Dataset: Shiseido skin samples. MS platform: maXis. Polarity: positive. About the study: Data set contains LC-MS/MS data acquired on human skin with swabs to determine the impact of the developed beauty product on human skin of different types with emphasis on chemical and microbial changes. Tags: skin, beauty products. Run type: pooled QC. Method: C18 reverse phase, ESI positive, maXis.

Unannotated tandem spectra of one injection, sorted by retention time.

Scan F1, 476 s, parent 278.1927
140.9602/30%, 218.9352/48%, 233.1353/100%, 234.1377/22%, 246.0065/28%, 266.9511/39%

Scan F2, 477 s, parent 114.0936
110.5189/29%, 114.0931/100%

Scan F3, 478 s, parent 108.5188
99.5124/100%

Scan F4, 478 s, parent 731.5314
177.1171/7%, 360.8296/7%, 480.7668/5%, 555.6286/7%, 560.7969/10%, 600.3935/11%, 618.8073/6%, 655.6488/6%, 682.6726/6%, 683.4647/8%, 686.5840/7%, 692.6630/8%, 715.8561/6%, 731.5333/100%

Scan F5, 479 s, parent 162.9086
135.9690/100%

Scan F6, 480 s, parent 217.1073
176.1042/14%, 181.1162/9%, 191.1193/9%, 197.9934/10%, 217.1053/100%

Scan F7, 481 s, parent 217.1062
215.7998/8%, 217.1072/100%, 217.1437/22%

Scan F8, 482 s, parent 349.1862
226.9537/10%, 312.7862/12%, 331.3047/8%, 332.3000/12%, 333.0704/7%, 349.1840/100%

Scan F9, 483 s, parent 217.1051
76.0424/9%, 174.9562/7%, 176.9539/12%, 199.1238/2%, 203.9829/10%, 217.1057/100%

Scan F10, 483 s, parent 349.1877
77.0038/21%, 89.0430/31%, 131.0885/20%, 151.0975/23%, 313.2912/17%, 329.8309/19%, 331.2456/20%, 331.3058/97%, 334.6523/7%, 347.1295/13%, 347.2923/24%, 349.1838/100%

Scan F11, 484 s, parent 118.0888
93.2595/3%, 118.0866/100%

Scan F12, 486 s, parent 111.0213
97.0125/100%, 97.0217/93%, 111.0230/95%

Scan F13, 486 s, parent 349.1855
117.0706/19%, 158.9774/25%, 175.0639/18%, 252.8672/15%, 267.8520/25%, 328.8695/13%, 331.3017/31%, 332.2903/15%, 333.2133/6%, 349.1809/100%

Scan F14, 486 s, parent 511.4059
159.9671/82%, 181.0465/41%, 195.1229/57%, 213.8752/72%, 272.9691/71%, 286.8193/100%, 309.3248/60%, 340.8198/71%, 344.7716/51%, 403.7332/74%, 420.8179/60%, 466.5574/39%, 487.2468/44%, 509.4881/48%

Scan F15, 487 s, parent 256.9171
140.9032/20%, 143.9807/15%, 231.9022/21%, 232.9344/27%, 233.9017/14%, 251.9157/100%, 252.0375/18%, 254.0726/13%

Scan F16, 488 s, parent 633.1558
139.0478/3%, 225.0379/3%, 297.0584/2%, 302.8204/3%, 372.1270/3%, 373.0988/4%, 421.8824/4%, 444.3980/3%, 447.1217/3%, 565.0444/3%, 596.8091/4%, 627.2637/2%, 631.4534/3%, 633.1531/100%

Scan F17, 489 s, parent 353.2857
136.0836/12%, 148.0728/27%, 201.1680/18%, 280.8524/15%, 310.9730/16%, 313.2881/33%, 325.0573/27%, 325.8970/16%, 331.3023/100%, 332.3106/23%, 333.8334/21%

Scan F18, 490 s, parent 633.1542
254.9895/8%, 354.8266/5%, 368.7814/5%, 373.0954/4%, 374.1006/5%, 374.1219/6%, 376.0814/4%, 383.9831/6%, 422.0193/7%, 447.1115/7%, 533.7971/5%, 594.6847/6%, 631.4518/7%, 633.1527/100%

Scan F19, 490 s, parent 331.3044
75.0276/13%, 77.0047/20%, 78.0057/18%, 96.9638/11%, 150.0696/14%, 162.9061/16%, 190.9076/12%, 195.1408/18%, 251.2710/13%, 284.8168/11%, 290.9834/15%, 306.9745/11%, 313.2969/15%, 331.3052/100%

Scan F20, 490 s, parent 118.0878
118.0871/100%

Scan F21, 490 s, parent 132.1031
86.0971/26%, 98.9612/17%, 109.8700/15%, 111.0241/23%, 116.9712/40%, 118.9666/17%, 120.0248/32%, 126.9604/21%, 132.1042/100%

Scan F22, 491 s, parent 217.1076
80.9515/9%, 200.1114/5%, 217.1075/100%

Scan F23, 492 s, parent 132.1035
112.0140/45%, 113.0138/36%, 116.9716/46%, 117.9579/38%, 132.0998/100%

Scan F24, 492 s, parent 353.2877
117.0704/14%, 149.0984/30%, 236.8271/18%, 270.8593/24%, 313.2908/14%, 313.9885/8%, 331.3007/100%, 332.3004/18%, 333.8268/47%, 349.1408/7%, 351.2126/19%, 353.2870/32%

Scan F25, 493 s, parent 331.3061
117.0747/16%, 131.0893/18%, 249.2193/27%, 259.8615/22%, 289.8528/20%, 296.2914/25%, 296.3245/22%, 303.9193/25%, 313.2900/23%, 314.2982/22%, 329.1530/11%, 329.2288/15%, 329.2784/18%, 331.3044/100%

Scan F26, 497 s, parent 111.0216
78.9961/76%, 97.0122/83%, 100.0120/100%

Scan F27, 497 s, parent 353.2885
117.0694/24%, 236.9258/8%, 277.1784/31%, 313.2968/39%, 328.9358/24%, 331.3053/100%, 332.3029/22%, 349.3124/53%

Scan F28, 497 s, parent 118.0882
110.9558/9%, 118.0873/100%

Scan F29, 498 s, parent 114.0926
76.9302/28%, 114.0920/100%

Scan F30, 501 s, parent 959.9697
190.0616/24%, 284.2816/44%, 337.0023/23%, 383.0145/25%, 430.3162/22%, 479.8379/21%, 543.3474/22%, 616.6315/21%, 762.5856/27%, 852.4775/33%, 894.2427/24%, 938.3828/23%, 956.7815/27%, 959.9707/100%

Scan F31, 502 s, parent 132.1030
86.0962/50%, 99.9517/36%, 109.0142/100%, 110.0113/61%, 111.0227/47%, 112.0137/59%, 115.9660/40%, 116.9718/27%, 118.9687/31%, 132.1038/55%

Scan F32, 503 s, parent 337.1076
142.1214/44%, 181.1606/47%, 248.0816/51%, 291.0585/45%, 309.8691/63%, 329.8838/58%, 337.1035/100%

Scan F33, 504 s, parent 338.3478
99.0815/17%, 139.0424/20%, 150.0667/24%, 151.1476/21%, 156.1368/22%, 162.0763/19%, 192.1867/24%, 220.1990/34%, 303.3073/13%, 308.9091/24%, 336.1154/23%, 338.3476/100%

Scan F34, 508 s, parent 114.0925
114.0903/100%, 114.1281/18%

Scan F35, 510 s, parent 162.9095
162.1022/55%, 163.0936/100%

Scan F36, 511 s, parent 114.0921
114.0691/42%, 114.0926/100%

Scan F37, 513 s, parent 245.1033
92.0566/89%, 107.9683/71%, 120.0786/100%, 200.8589/59%, 203.1230/80%, 229.0736/62%

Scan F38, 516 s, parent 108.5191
99.5099/100%

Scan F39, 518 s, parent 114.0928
113.1123/37%, 114.0689/25%, 114.0911/100%, 114.1143/4%

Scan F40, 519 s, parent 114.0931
113.0778/32%, 114.0534/13%, 114.0901/100%

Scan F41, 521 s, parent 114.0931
96.0774/4%, 114.0907/100%

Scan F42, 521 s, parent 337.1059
102.0389/4%, 208.9111/15%, 335.1526/12%, 335.2435/11%, 337.1063/100%

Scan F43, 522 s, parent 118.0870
117.0683/16%, 118.0850/100%

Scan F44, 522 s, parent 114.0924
111.0148/18%, 114.0910/100%

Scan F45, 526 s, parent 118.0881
115.9614/35%, 118.0875/100%

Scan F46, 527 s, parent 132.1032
86.0988/100%, 87.0987/78%, 88.0029/67%, 98.9614/66%, 100.0186/81%, 116.9730/68%, 132.1042/64%

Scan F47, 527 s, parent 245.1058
127.0771/85%, 204.0863/100%, 228.1167/55%

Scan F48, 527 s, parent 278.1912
82.9452/15%, 178.0844/15%, 185.8878/17%, 191.0895/5%, 218.1109/15%, 243.8881/16%, 278.1919/100%

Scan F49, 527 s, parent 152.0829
135.0545/15%, 152.0836/100%

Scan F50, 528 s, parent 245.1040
203.1174/13%, 211.0294/17%, 245.1035/100%

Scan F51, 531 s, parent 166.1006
97.0759/27%, 124.0891/25%, 147.0932/17%, 149.0687/24%, 149.0857/27%, 166.0995/100%

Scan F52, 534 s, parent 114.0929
114.0915/100%, 114.1187/16%

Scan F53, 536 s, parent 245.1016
122.0987/13%, 159.1191/12%, 198.1868/4%, 205.1373/9%, 227.1742/10%, 245.0977/100%

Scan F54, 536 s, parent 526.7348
185.0060/37%, 190.9023/100%, 191.9014/30%, 192.9077/25%, 208.9118/55%, 209.9100/32%, 439.8869/4%, 446.7169/43%

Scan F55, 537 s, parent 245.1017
97.1012/40%, 124.0881/22%, 220.0165/21%, 245.1042/100%

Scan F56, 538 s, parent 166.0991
124.0811/18%, 125.0926/45%, 128.9241/20%, 166.1018/100%

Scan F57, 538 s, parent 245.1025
124.0870/17%, 227.1250/35%, 245.1002/100%

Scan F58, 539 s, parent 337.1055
220.0919/40%, 303.3122/7%, 308.8983/37%, 337.1048/100%

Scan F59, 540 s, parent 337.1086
124.0873/14%, 179.0443/11%, 195.0766/19%, 257.0755/12%, 275.1960/12%, 276.8694/11%, 297.1093/11%, 335.1816/11%, 335.2360/12%, 337.1040/100%

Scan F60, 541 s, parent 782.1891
176.1081/18%, 184.0682/19%, 230.9738/16%, 240.9810/17%, 241.9105/14%, 313.2754/16%, 449.1153/14%, 525.4080/15%, 553.4467/32%, 579.0140/14%, 610.8528/15%, 757.9313/22%, 758.8374/14%, 782.1846/100%
